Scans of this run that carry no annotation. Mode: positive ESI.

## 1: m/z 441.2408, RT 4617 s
89.0605 (3%) 106.0293 (38%) 161.0346 (3%) 189.1640 (5%) 211.0867 (11%) 255.0752 (5%) 335.2128 (4%) 336.2204 (6%) 351.2431 (47%) 353.1484 (5%) 363.2065 (56%) 367.1659 (9%) 381.2173 (9%) 391.2014 (12%) 395.2328 (87%) 409.2123 (4%) 423.2281 (100%) 441.2387 (4%)

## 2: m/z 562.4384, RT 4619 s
89.0602 (2%) 189.0665 (12%) 232.2066 (1%) 246.1861 (3%) 301.2277 (2%) 302.2486 (1%) 343.2377 (43%) 358.3460 (2%) 400.3574 (63%) 408.2667 (6%) 544.4258 (59%) 544.5093 (2%) 562.4370 (100%)

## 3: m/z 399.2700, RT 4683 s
144.0808 (5%) 325.2637 (11%) 353.2586 (100%)

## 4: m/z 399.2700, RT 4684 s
144.0809 (5%) 325.2640 (11%) 353.2587 (100%)

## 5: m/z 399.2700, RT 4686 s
144.0810 (5%) 325.2633 (12%) 353.2588 (100%) 383.2463 (3%)

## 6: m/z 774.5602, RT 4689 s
89.0604 (19%) 133.0861 (10%) 177.1129 (2%) 255.2319 (100%)

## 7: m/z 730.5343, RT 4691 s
89.0605 (15%) 133.0862 (10%) 177.1121 (2%) 255.2319 (100%)

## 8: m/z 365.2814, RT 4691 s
251.2117 (10%) 263.2119 (22%) 277.2275 (5%) 319.2743 (100%)

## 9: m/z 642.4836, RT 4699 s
89.0605 (14%) 133.0862 (7%) 177.1122 (2%) 255.2319 (100%) 427.3586 (2%)

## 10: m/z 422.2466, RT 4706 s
57.0711 (1%) 71.0864 (1%) 89.0604 (3%) 133.0862 (2%) 177.0658 (2%) 191.0816 (11%) 203.0450 (7%) 221.0555 (6%) 246.1854 (2%) 255.2319 (21%) 284.1035 (1%) 365.1717 (1%) 390.2166 (3%) 391.7637 (1%) 394.2498 (1%) 399.2616 (1%) 422.2437 (100%)

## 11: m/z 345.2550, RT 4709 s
160.0403 (1%) 162.0552 (1%) 164.0706 (2%) 189.0662 (3%) 190.0747 (1%) 202.0870 (1%) 300.1959 (4%) 317.2607 (1%) 318.2063 (11%) 330.2297 (3%) 345.2553 (100%)

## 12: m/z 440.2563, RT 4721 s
165.0658 (11%) 205.0612 (13%) 302.2115 (100%) 303.2080 (7%) 331.2018 (7%) 336.2443 (10%) 337.2268 (8%) 352.2396 (10%) 364.2409 (18%) 379.2380 (13%) 380.2333 (58%) 390.2168 (7%) 394.2471 (9%) 396.2646 (15%) 398.2435 (7%) 408.2278 (25%) 422.2437 (11%) 440.2581 (11%)

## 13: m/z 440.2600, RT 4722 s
153.0661 (8%) 165.0660 (11%) 205.0605 (13%) 302.2115 (100%) 331.2010 (7%) 336.2442 (10%) 352.2370 (10%) 364.2407 (19%) 366.2174 (9%) 379.2377 (13%) 380.2333 (67%) 390.2163 (8%) 394.2510 (9%) 396.2646 (18%) 407.2580 (8%) 408.2282 (24%) 422.2451 (14%) 440.2570 (15%)

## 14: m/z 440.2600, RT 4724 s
89.0608 (6%) 162.0789 (6%) 165.0665 (8%) 205.0610 (6%) 302.2116 (100%) 336.2444 (7%) 337.2286 (7%) 352.2406 (9%) 364.2397 (24%) 379.2395 (20%) 380.2345 (63%) 390.2188 (6%) 394.2482 (8%) 396.2660 (20%) 398.2433 (6%) 407.2593 (31%) 408.2284 (24%) 422.2454 (22%)

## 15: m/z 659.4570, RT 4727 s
534.4053 (12%) 538.4158 (5%) 566.4297 (9%) 570.4421 (100%) 592.4094 (11%) 615.4621 (14%) 627.4659 (8%)

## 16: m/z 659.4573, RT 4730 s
97.9978 (3%) 176.9052 (3%) 215.9917 (3%) 247.7458 (3%) 275.9636 (3%) 410.1182 (4%) 418.2509 (5%) 506.4118 (14%) 534.4044 (49%) 538.4173 (3%) 546.5314 (3%) 560.3918 (4%) 566.4331 (42%) 570.4421 (100%) 592.4099 (55%) 615.4628 (15%) 627.4547 (16%) 659.4509 (19%)

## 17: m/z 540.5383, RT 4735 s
57.0709 (2%) 85.1020 (2%) 88.0764 (4%) 89.0606 (2%) 102.0919 (3%) 256.2635 (72%) 274.2743 (4%) 283.2632 (32%) 284.2948 (42%) 302.3061 (3%) 311.2945 (54%) 540.5350 (100%)

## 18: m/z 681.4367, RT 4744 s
250.0870 (2%) 252.1779 (2%) 391.2591 (3%) 392.6911 (2%) 428.2673 (29%) 482.3431 (2%) 485.1187 (2%) 538.4149 (4%) 555.4238 (2%) 570.4415 (100%) 577.4174 (13%) 592.4201 (18%) 605.4256 (3%) 609.4510 (36%) 619.4415 (3%) 637.4418 (3%)

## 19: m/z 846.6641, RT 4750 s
67.9203 (1%) 90.9484 (1%) 146.8716 (1%) 172.8458 (2%) 181.2125 (1%) 198.1914 (2%) 470.3048 (3%) 609.4558 (2%) 610.4605 (6%) 611.4691 (34%) 663.6138 (2%) 814.6384 (22%) 846.6624 (100%)

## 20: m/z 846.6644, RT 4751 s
210.0670 (1%) 453.1877 (1%) 455.1877 (2%) 470.3065 (1%) 511.3708 (1%) 609.4527 (2%) 610.4638 (5%) 611.4676 (32%) 684.5832 (2%) 786.6497 (1%) 806.6795 (1%) 814.6367 (14%) 846.6614 (100%)

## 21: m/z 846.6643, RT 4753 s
92.0472 (1%) 147.8846 (1%) 236.8922 (1%) 455.1855 (3%) 470.3077 (2%) 610.4607 (2%) 611.4681 (26%) 623.4688 (1%) 814.6335 (15%) 846.6616 (100%)

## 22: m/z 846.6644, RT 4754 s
61.0384 (1%) 82.9249 (1%) 130.8533 (1%) 164.0343 (1%) 236.9310 (1%) 470.3059 (5%) 483.3137 (2%) 486.1484 (1%) 609.4540 (1%) 610.4596 (4%) 611.4680 (34%) 625.4438 (1%) 684.5880 (2%) 814.6375 (11%) 846.6617 (100%)

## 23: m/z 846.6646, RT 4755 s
91.1008 (1%) 212.1190 (1%) 213.8100 (1%) 362.2164 (2%) 404.8972 (2%) 470.3028 (2%) 488.0506 (2%) 609.4510 (2%) 610.4563 (2%) 611.4673 (35%) 644.7736 (2%) 684.5831 (2%) 780.6987 (2%) 814.6339 (16%) 846.6613 (100%)

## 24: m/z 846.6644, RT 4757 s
63.9059 (2%) 89.0135 (2%) 91.0779 (1%) 181.0085 (2%) 251.0233 (2%) 304.9032 (2%) 389.7546 (2%) 405.7939 (2%) 553.3997 (3%) 573.4572 (2%) 611.4672 (35%) 625.4511 (2%) 781.4717 (2%) 814.6328 (18%) 846.6622 (100%)

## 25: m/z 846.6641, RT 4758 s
114.1211 (1%) 201.0020 (1%) 496.3053 (2%) 609.4600 (2%) 610.4632 (3%) 611.4693 (32%) 684.5800 (2%) 814.6338 (11%) 846.6619 (100%)

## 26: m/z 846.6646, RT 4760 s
76.0984 (1%) 78.0407 (2%) 123.9511 (2%) 129.0555 (2%) 147.0665 (2%) 167.9621 (2%) 183.1020 (2%) 235.0707 (2%) 238.7750 (2%) 314.9945 (2%) 332.1274 (2%) 361.1598 (2%) 470.3033 (3%) 609.4490 (3%) 610.4621 (6%) 611.4684 (34%) 814.6339 (14%) 846.6611 (100%)

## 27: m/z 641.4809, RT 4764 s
115.0871 (6%) 418.2492 (63%) 457.2956 (5%) 609.4527 (100%)

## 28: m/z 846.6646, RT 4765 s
71.0857 (2%) 85.0109 (2%) 91.8897 (2%) 173.1493 (2%) 201.1110 (3%) 269.7211 (2%) 470.3000 (3%) 523.9951 (3%) 610.4559 (3%) 611.4690 (43%) 814.6350 (14%) 846.6615 (100%)

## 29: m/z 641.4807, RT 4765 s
115.0873 (7%) 418.2493 (67%) 457.2942 (6%) 609.4519 (100%)

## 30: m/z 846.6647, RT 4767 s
132.9198 (2%) 328.6628 (2%) 429.8890 (2%) 470.3053 (4%) 483.3134 (3%) 609.4559 (4%) 610.4535 (3%) 611.4670 (50%) 814.6362 (17%) 846.6613 (100%)

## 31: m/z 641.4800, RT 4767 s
70.0662 (4%) 115.0870 (11%) 418.2487 (58%) 457.2979 (6%) 609.4527 (100%)

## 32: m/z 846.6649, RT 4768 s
62.9642 (1%) 115.0600 (2%) 154.8341 (2%) 221.2240 (2%) 470.3065 (8%) 470.9126 (2%) 610.4615 (8%) 611.4686 (54%) 665.1633 (2%) 694.2155 (2%) 814.6361 (11%) 846.6608 (100%)

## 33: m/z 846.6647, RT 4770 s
202.0581 (1%) 343.9856 (1%) 413.6776 (1%) 470.3084 (6%) 483.3135 (2%) 609.4523 (2%) 610.4615 (5%) 611.4680 (55%) 779.7668 (1%) 786.6385 (1%) 814.6367 (12%) 846.6618 (100%)

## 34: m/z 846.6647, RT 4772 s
470.3067 (5%) 483.3148 (2%) 609.4521 (3%) 610.4602 (4%) 611.4682 (60%) 814.6378 (11%) 846.6615 (100%)

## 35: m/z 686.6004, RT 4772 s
89.0604 (1%) 208.8196 (1%) 210.9395 (1%) 362.1359 (1%) 467.4024 (2%) 516.4297 (12%) 518.4340 (1%) 569.7789 (1%) 596.9666 (1%) 648.4553 (1%) 668.5865 (26%) 673.8052 (1%) 686.5972 (100%)

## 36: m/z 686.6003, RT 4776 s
57.0708 (1%) 474.9117 (1%) 516.4315 (10%) 668.5876 (28%) 668.7010 (1%) 686.5977 (100%)

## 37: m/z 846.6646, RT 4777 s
89.0608 (1%) 283.2630 (6%) 470.3048 (5%) 483.3125 (3%) 595.4374 (1%) 609.4533 (3%) 610.4614 (7%) 611.4681 (57%) 623.4705 (1%) 684.5863 (2%) 814.6362 (10%) 846.6620 (100%)

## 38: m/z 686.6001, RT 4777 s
451.4072 (1%) 516.4316 (12%) 528.4299 (1%) 668.5877 (33%) 686.5976 (100%)

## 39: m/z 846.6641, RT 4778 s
89.0604 (3%) 133.0852 (1%) 283.2632 (16%) 470.3045 (6%) 483.3114 (3%) 553.3916 (2%) 567.4045 (2%) 609.4512 (5%) 610.4627 (7%) 611.4681 (63%) 623.4688 (2%) 684.5828 (1%) 786.6365 (1%) 814.6347 (9%) 818.6656 (1%) 846.6619 (100%)

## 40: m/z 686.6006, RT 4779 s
285.0250 (1%) 391.2611 (1%) 444.9688 (1%) 453.6505 (1%) 490.0049 (1%) 516.4310 (10%) 668.5878 (34%) 686.5977 (100%)

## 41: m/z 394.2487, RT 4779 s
334.2278 (36%) 352.2388 (5%) 362.2226 (84%) 380.2331 (100%) 394.2470 (24%)

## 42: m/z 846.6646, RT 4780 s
89.0595 (4%) 133.0850 (2%) 283.2629 (23%) 470.3062 (5%) 483.3093 (3%) 609.4564 (4%) 610.4620 (6%) 611.4678 (65%) 623.4711 (2%) 814.6368 (9%) 846.6617 (100%)

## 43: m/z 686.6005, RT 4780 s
65.0276 (1%) 89.0606 (1%) 266.7024 (1%) 451.4084 (1%) 516.4332 (11%) 668.5870 (30%) 686.5980 (100%)

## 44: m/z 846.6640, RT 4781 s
89.0606 (3%) 133.0867 (2%) 283.2632 (19%) 470.3033 (6%) 483.3115 (2%) 609.4538 (4%) 610.4604 (6%) 611.4679 (61%) 684.5859 (2%) 814.6351 (10%) 846.6609 (100%)

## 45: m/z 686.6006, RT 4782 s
58.0103 (1%) 89.0607 (2%) 96.8590 (1%) 126.1396 (1%) 303.0610 (1%) 391.2619 (2%) 516.4305 (13%) 566.8126 (1%) 668.5875 (30%) 679.9509 (1%) 686.5981 (100%)

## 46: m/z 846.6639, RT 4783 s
89.0607 (2%) 283.2631 (13%) 470.3055 (6%) 483.3111 (4%) 609.4534 (4%) 610.4597 (7%) 611.4682 (62%) 814.6359 (11%) 846.6616 (100%)

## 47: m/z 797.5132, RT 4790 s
134.9206 (3%) 151.0139 (3%) 197.1281 (3%) 357.8603 (3%) 406.2468 (4%) 548.3035 (4%) 635.4227 (4%) 765.4822 (40%) 782.4857 (18%) 797.5114 (100%)

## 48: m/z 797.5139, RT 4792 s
130.9523 (3%) 307.2558 (3%) 347.6945 (4%) 550.3160 (5%) 578.3077 (5%) 635.4349 (11%) 737.4832 (5%) 765.4847 (42%) 769.5191 (4%) 782.4850 (21%) 797.5114 (100%)

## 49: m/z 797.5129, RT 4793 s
113.8743 (2%) 126.0468 (2%) 134.0546 (2%) 229.8038 (2%) 289.1599 (2%) 409.3072 (2%) 550.3217 (4%) 566.4142 (2%) 635.4344 (7%) 672.5627 (2%) 737.4873 (8%) 750.4512 (2%) 765.4828 (42%) 766.4962 (2%) 782.4840 (21%) 797.5108 (100%)

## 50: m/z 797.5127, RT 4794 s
63.0253 (2%) 64.9381 (2%) 140.8713 (3%) 141.8542 (2%) 550.3176 (5%) 635.4326 (5%) 737.4944 (5%) 765.4848 (38%) 767.4630 (5%) 782.4851 (22%) 797.5113 (100%)

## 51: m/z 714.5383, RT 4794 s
76.0696 (2%) 89.0605 (15%) 129.8821 (2%) 133.0861 (12%) 157.8778 (2%) 207.9548 (2%) 215.8807 (3%) 283.2633 (100%) 485.5060 (3%) 602.2575 (3%)

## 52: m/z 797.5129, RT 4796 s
279.7061 (3%) 403.7784 (3%) 550.3145 (3%) 563.5492 (3%) 578.3062 (4%) 635.4319 (4%) 737.4869 (9%) 765.4844 (33%) 767.4579 (3%) 769.5198 (4%) 782.4838 (15%) 797.5112 (100%)

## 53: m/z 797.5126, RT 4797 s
59.9215 (2%) 76.0468 (3%) 104.0543 (3%) 139.9399 (3%) 176.1859 (3%) 451.7035 (3%) 550.3149 (5%) 578.3201 (4%) 635.4351 (10%) 737.4804 (4%) 765.4818 (46%) 767.4756 (3%) 782.4873 (20%) 797.5107 (100%)

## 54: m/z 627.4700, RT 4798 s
89.0605 (15%) 90.0641 (2%) 133.0862 (8%) 283.2633 (70%) 284.2666 (85%) 391.2634 (5%) 406.2473 (9%) 595.4364 (3%) 610.4362 (8%) 610.9643 (2%) 627.4636 (100%)

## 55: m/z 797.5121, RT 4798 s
78.9354 (6%) 635.4238 (9%) 765.4871 (51%) 782.4832 (12%) 797.5109 (100%)

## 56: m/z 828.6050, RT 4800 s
74.9040 (2%) 89.0604 (23%) 133.0860 (10%) 147.1358 (2%) 274.2410 (3%) 309.2435 (3%) 309.2788 (100%) 575.8961 (3%)

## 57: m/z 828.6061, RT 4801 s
82.0443 (5%) 89.0605 (20%) 133.0864 (8%) 160.9416 (5%) 309.2787 (100%) 358.2395 (6%) 498.2307 (6%)

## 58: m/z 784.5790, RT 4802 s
89.0606 (22%) 133.0863 (11%) 309.2788 (100%) 752.5034 (22%)

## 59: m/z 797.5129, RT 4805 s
321.0749 (3%) 354.9878 (3%) 485.5218 (3%) 550.3171 (5%) 635.4340 (11%) 737.4844 (4%) 765.4850 (38%) 767.4601 (5%) 782.4860 (20%) 797.5115 (100%)

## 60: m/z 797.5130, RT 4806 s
78.8980 (2%) 95.9035 (2%) 125.9270 (3%) 193.0822 (2%) 229.0795 (2%) 392.2652 (3%) 399.9591 (2%) 550.3198 (3%) 578.3097 (3%) 635.4331 (9%) 673.4356 (3%) 765.4834 (38%) 766.4940 (2%) 767.4614 (3%) 769.5013 (3%) 779.5007 (3%) 782.4902 (21%) 797.5106 (100%)

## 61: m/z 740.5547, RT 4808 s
89.0604 (19%) 133.0861 (10%) 309.2789 (100%) 704.4814 (5%)

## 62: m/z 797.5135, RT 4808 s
89.9972 (3%) 97.8981 (2%) 175.9733 (3%) 359.4184 (3%) 406.2452 (3%) 550.3212 (3%) 635.4299 (11%) 737.4822 (4%) 765.4838 (49%) 769.5080 (10%) 777.9045 (4%) 782.4869 (19%) 797.5118 (100%)

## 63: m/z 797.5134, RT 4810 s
71.0998 (4%) 392.2744 (5%) 426.0074 (5%) 550.3152 (6%) 635.4256 (7%) 736.6923 (5%) 765.4847 (56%) 775.5955 (5%) 782.4868 (25%) 797.5095 (100%)

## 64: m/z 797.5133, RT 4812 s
104.9654 (4%) 136.1174 (5%) 162.1510 (5%) 245.2581 (5%) 265.0590 (5%) 353.6710 (5%) 456.3910 (6%) 522.3683 (5%) 550.5159 (6%) 581.8154 (5%) 765.4810 (45%) 769.5150 (6%) 782.4861 (23%) 797.5124 (100%)

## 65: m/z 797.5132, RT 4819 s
72.0394 (4%) 121.0916 (5%) 141.1426 (6%) 429.1027 (5%) 765.4866 (37%) 782.4879 (19%) 797.5118 (100%)

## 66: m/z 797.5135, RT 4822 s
96.9178 (4%) 225.1740 (5%) 550.3206 (5%) 716.6049 (5%) 765.4821 (46%) 769.5208 (5%) 782.4825 (22%) 797.5126 (100%)

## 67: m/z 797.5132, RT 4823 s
114.9184 (4%) 196.1183 (5%) 355.6503 (6%) 635.4340 (7%) 765.4844 (58%) 769.5098 (6%) 782.4866 (18%) 797.5095 (100%)

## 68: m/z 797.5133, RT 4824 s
155.1316 (6%) 765.4837 (63%) 782.4838 (25%) 797.5119 (100%)

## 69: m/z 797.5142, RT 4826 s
58.9630 (6%) 150.0421 (7%) 285.1381 (7%) 296.1414 (7%) 427.3498 (8%) 489.6891 (7%) 748.3533 (8%) 765.4878 (45%) 782.4890 (11%) 797.5089 (100%)

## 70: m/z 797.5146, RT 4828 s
112.8855 (4%) 165.1803 (6%) 173.1485 (6%) 224.1102 (5%) 406.8424 (6%) 469.4631 (6%) 635.4271 (7%) 765.4799 (41%) 782.4827 (20%) 797.5128 (100%)

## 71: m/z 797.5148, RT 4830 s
61.9951 (5%) 94.9978 (5%) 163.9910 (5%) 238.9078 (6%) 475.3088 (7%) 595.7855 (7%) 649.6619 (8%) 765.4784 (42%) 782.4902 (10%) 797.5092 (100%)

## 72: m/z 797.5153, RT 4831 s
133.8486 (5%) 329.6550 (6%) 550.3138 (10%) 765.4825 (46%) 782.4844 (7%) 797.5127 (100%)

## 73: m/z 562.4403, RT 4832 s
59.0502 (8%) 152.9454 (1%) 291.2199 (2%) 363.1205 (1%) 407.2574 (29%) 408.2630 (12%) 562.4370 (100%)

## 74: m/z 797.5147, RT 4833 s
550.3151 (7%) 765.4870 (46%) 782.4849 (28%) 797.5109 (100%)

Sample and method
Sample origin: Streptomyces coelicolor
Mass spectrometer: Diones UltiMate 3000
Preparation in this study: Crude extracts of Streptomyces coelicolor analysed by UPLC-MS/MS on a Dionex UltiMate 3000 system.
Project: Streptomyces data August 2019
Accession: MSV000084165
